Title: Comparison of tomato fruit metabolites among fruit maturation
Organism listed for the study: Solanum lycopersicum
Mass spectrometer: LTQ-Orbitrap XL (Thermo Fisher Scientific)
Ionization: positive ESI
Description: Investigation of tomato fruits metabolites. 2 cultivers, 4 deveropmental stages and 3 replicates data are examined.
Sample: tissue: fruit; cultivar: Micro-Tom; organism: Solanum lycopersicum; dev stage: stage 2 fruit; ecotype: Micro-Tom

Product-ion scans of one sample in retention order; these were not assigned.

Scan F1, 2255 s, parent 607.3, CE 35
607.2, 100.0; 396.1, 0.6;
394.9, 0.6

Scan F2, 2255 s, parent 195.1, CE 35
194.8, 100.0

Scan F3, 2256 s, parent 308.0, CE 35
307.7, 100.0; 265.7, 2.3

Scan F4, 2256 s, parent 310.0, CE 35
309.7, 100.0; 293.0, 0.1;
292.1, 0.4; 290.8, 0.1;
282.8, 0.1; 281.9, 0.6;
274.3, 0.1; 268.8, 0.1;
267.7, 2.7; 251.8, 0.1;
243.9, 0.1; 224.9, 0.1;
206.0, 0.1; 138.9, 0.1;
127.9, 0.1; 116.9, 0.1

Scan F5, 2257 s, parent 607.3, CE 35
607.1, 100.0; 396.1, 0.6

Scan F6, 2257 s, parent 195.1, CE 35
194.8, 100.0

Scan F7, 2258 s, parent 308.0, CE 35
307.7, 100.0; 265.6, 2.2

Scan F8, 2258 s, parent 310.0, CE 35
309.8, 100.0; 267.7, 2.8

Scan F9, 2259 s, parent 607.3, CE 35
607.1, 100.0; 396.0, 0.6;
395.0, 0.5

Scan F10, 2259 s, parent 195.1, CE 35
194.8, 100.0

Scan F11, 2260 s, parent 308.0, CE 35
307.7, 100.0; 279.8, 0.5;
265.8, 2.1

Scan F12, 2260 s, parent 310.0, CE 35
309.7, 100.0; 292.0, 0.6;
281.8, 0.5; 267.7, 2.6
